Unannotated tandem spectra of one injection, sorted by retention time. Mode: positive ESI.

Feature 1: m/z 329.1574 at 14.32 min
Dominant: 197.0826,203.0342,229.0469,239.0738,255.1209,271.0954,285.1088,297.1102,327.1579,329.1563

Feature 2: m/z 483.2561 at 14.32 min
Dominant: 123.0415,179.0713,253.1516,279.1620,281.1373,294.1412,399.1694,481.2432,483.2552
Intermediate: 195.0988

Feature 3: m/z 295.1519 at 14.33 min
Dominant: 158.9662,237.1106,295.1533
Intermediate: 90.9765,165.0942,177.0892,179.0685,195.0991,235.1323,293.1382

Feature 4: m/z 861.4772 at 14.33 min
Dominant: 861.4752
Intermediate: 301.2108,583.2529,605.2439
Minor: 198.9623,309.1221,329.0271,365.1952,639.4922,859.4326

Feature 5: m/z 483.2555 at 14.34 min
Dominant: 123.0412,181.0832,197.0792,399.1676,481.2445
Intermediate: 116.0179,194.0924,209.0814,223.0938,351.1774

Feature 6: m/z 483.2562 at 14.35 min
Dominant: 123.0413,237.1077,295.1528,481.2361,483.2537
Intermediate: 90.9739,205.1169,295.1089,343.1222,345.2353

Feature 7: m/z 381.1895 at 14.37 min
Dominant: 123.0399,209.0781,313.1392,314.1492,379.1692,381.1879
Intermediate: 137.0580,237.1063,251.1276,379.2287

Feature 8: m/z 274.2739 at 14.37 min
Dominant: 274.2714
Intermediate: 88.0724,97.0645,160.0734,204.0379,205.0489,224.1008,237.2234,256.2629,270.8772

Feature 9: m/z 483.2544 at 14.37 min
Dominant: 123.0431,221.1121,481.2312,481.2709,483.2601
Intermediate: 135.0016,227.9990,345.2267,405.1940,480.2581

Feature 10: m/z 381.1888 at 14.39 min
Dominant: 90.9740,122.0272,123.0405,137.0575,211.0955,223.1041,313.1460,314.1500,379.1665,379.2568

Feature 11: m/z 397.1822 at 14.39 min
Dominant: 197.0750,209.0805,223.0969,265.1077,267.1190,395.1985,397.1805
Intermediate: 226.0786,237.1144,395.1688

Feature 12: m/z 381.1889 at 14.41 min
Dominant: 313.1431,381.1877
Intermediate: 80.9473,123.0414,209.0799,253.1399,277.1413,314.1408,379.1760,379.2110

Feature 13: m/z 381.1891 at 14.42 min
Dominant: 191.0693,258.0902,313.1429,321.1666,379.1720,379.2146,381.1941
Intermediate: 80.9480,107.9662,237.1078

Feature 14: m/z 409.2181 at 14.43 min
Dominant: 407.2078,409.2174
Intermediate: 123.0782,179.1040,194.1389,237.1081,246.9941,293.1458,407.1598,407.2635

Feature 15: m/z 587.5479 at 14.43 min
Dominant: 587.5490
Intermediate: 81.0335,118.9605,295.1414,345.2396,349.1330,355.2164,363.2681,584.3381,585.2925

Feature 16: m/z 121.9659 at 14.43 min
Dominant: 121.9677
Intermediate: 92.9327,110.1323

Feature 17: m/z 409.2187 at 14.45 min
Dominant: 407.2056,409.2211
Intermediate: 153.0516,181.0828,203.1030,239.0875,295.1574,343.2335,407.1714,407.2744

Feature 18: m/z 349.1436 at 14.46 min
Dominant: 349.1449
Intermediate: 165.0896,221.1138,233.1094,237.1138,251.1273,287.1279,291.1670,347.1417,347.1824

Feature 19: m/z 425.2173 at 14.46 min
Dominant: 123.0415,237.1111,423.1996,425.2179
Intermediate: 82.9484,137.0564,235.1267,307.1457,349.1711,423.2520

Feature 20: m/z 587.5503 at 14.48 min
Dominant: 587.5551
Intermediate: 123.0411,149.0611,184.8917,197.0789,211.0923,267.1597,285.1298,585.2773,585.5245

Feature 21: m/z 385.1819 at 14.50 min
Dominant: 137.0575,181.0827,195.0997,255.1181,383.1953,385.1850
Intermediate: 80.9487,164.0827,250.9733,286.8271

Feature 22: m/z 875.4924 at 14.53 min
Dominant: 875.4933
Intermediate: 270.9857,329.0336,597.2628,598.2802,605.2385,606.2512
Minor: 271.9889,286.9819,873.4382

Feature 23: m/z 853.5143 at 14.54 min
Dominant: 158.9666,226.9556,627.5008,628.4955,853.5071
Intermediate: 179.1084,367.2831,385.8999,849.4717,851.7874

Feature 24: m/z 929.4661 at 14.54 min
Dominant: 583.2617,861.4742,862.4839,863.4774,929.4678
Intermediate: 226.9491,270.9837,329.0234,605.2391,875.4941

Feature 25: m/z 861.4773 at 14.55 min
Dominant: 861.4778
Intermediate: 270.9870,329.0261,583.2587,605.2335
Minor: 90.9760,198.9638,323.1950,606.2422,607.2495

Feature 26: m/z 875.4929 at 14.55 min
Dominant: 875.4916
Intermediate: 270.9852,315.2253,329.0300,374.9893,597.2734,605.2353,606.2424
Minor: 198.9654,607.2487

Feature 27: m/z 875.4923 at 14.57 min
Dominant: 875.4933
Intermediate: 270.9882,329.0269,597.2694,605.2369
Minor: 198.9633,226.9547,323.1909,598.2619,606.2466

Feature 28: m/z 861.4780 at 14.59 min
Dominant: 861.4773
Intermediate: 270.9866,329.0283,583.2499,584.2588,605.2386,607.2516
Minor: 226.9514,301.2180,606.2385

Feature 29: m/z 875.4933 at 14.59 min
Dominant: 875.4936
Intermediate: 270.9853,315.2304,329.0276,597.2646,605.2375
Minor: 200.9527,226.9522,598.2686,606.2441

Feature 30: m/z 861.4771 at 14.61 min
Dominant: 583.2566,861.4751
Intermediate: 270.9852,329.0296,584.2516,605.2372,607.2499
Minor: 301.2097,323.1938,608.2560

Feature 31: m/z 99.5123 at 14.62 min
Dominant: 78.9993,88.0047,97.0105,98.0047
Intermediate: 79.9970,83.9961,87.0047,93.0048,96.9166

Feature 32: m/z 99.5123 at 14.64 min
Dominant: 88.0042,97.0093
Intermediate: 78.9986,79.9957,89.0013,96.0109,98.0086
Minor: 86.9622,87.0029,87.9521

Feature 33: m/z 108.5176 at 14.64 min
Dominant: 87.0060,88.0042,96.0106,97.0100,98.0130
Intermediate: 78.0019,89.0095,97.9530,105.0148,106.0136

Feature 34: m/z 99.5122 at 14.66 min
Dominant: 88.0042,97.0097,98.0062
Intermediate: 78.9980,87.0037,89.0014,96.0102
Minor: 79.9966,83.9992

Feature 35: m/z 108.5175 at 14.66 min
Dominant: 87.0042,96.0101
Intermediate: 77.9979,78.9989,88.0050,95.0135,97.0087,98.0135,105.0164,106.0149

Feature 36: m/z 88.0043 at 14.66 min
Dominant: 74.9949,77.9987,82.9954,84.0045,86.0055

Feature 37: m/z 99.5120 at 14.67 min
Dominant: 87.0039,88.0045,97.0092
Intermediate: 78.9986,79.9987,89.0021,93.0027,96.0096,98.0067
Minor: 83.9967

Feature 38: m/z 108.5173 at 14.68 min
Dominant: 87.0041,96.0092
Intermediate: 77.9981,95.0119
Minor: 86.0051,88.0047,105.0139

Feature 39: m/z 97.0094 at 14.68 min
Dominant: 77.9965,87.0040
Intermediate: 78.9975,82.9954,86.0049,88.0051,90.9443,97.0113

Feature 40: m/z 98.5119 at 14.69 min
Dominant: 87.0041,96.0091
Intermediate: 77.9984,86.0038,88.0028,97.0092

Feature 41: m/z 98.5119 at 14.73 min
Dominant: 87.0038,96.0092
Intermediate: 77.9981,88.0030,97.0084
Minor: 79.0008,90.9486

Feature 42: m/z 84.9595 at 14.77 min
Dominant: 84.9601
Intermediate: 82.4754

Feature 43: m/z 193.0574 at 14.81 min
Dominant: 161.0357,170.0423,193.0538
Intermediate: 123.9649,135.0440,141.9635,143.0242,152.0283,169.0520,179.0465

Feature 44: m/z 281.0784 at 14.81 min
Dominant: 213.8859,241.8839,259.8937,263.0730,281.0824
Intermediate: 198.0193,206.8701,208.8841,259.1022,277.9150

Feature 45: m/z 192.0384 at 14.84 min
Dominant: 116.9673,128.9506,128.9874,149.9411,167.9527,169.0212,172.0296,181.0277,185.0604,192.0376

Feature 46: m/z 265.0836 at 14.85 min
Dominant: 177.0452,265.0873
Intermediate: 136.0879,146.9723,195.8403,196.0620,201.0652,202.8982,231.0878,241.9469

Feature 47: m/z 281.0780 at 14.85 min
Dominant: 126.9661,141.0675,161.0345,171.1407,190.8707,213.0574,257.8972,259.8983,272.0558,272.0970

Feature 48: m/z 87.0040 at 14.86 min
Dominant: 77.0014,85.0020,87.0023

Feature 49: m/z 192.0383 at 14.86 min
Dominant: 113.9659,128.9485,131.9736,138.9617,150.0135,169.9486,178.0602,180.0304,185.0640,192.0358

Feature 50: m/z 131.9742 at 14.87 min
Dominant: 86.0955,90.9017,90.9444,97.0091,99.0012,104.0081,113.9622,121.9633,122.0177,131.9711

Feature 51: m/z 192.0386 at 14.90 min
Dominant: 123.9658,128.9529,131.9729,146.9588,150.9536,164.9817,167.9651,169.0294,185.0617,189.0561

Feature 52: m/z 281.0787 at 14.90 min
Dominant: 259.8954,272.0655,281.0821
Intermediate: 189.0532,200.8674,213.0538,226.8969,239.9999,244.0031,261.0180

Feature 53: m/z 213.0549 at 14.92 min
Dominant: 185.0581,200.0551,213.0562
Intermediate: 84.9591,128.0644,128.9508,143.9964,146.9566,168.0545,201.0434

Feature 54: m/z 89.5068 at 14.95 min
Dominant: 77.9991,87.0040
Intermediate: 77.0008,81.9367,86.0066,88.0046
Minor: 82.9956

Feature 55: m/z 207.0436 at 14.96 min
Dominant: 84.9573,121.0667,142.0461,146.9634,158.9606,182.0512,185.0580,186.0572,200.0459,207.0416

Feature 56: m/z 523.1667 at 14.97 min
Dominant: 265.0843,266.0851,267.0996,281.0797
Intermediate: 213.0539,243.1080,281.0461,369.1093,498.4950,507.9999

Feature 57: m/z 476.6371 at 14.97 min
Dominant: 251.0676
Intermediate: 229.0873,252.0739,269.0788,371.1057
Minor: 230.0889,329.0214

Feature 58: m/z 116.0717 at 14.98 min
Dominant: 113.9643
Intermediate: 76.9327,90.9478,106.9397,114.0915,116.0698
Minor: 88.9398,94.0101,100.9413,110.9521

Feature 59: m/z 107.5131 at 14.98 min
Dominant: 87.0039,96.0092
Intermediate: 77.9990,86.0061
Minor: 81.9381,82.9959,98.0144

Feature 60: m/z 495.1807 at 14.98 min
Dominant: 251.0686,265.0842,267.0992
Intermediate: 213.0533,266.0858
Minor: 268.1024,269.0757,285.1137

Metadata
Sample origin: Citrus sinensis
MS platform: maXis 4G
Preparation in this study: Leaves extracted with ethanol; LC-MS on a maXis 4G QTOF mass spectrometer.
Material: leaf
Method: maXis 4G LC-MS
Extract: ethanol
Data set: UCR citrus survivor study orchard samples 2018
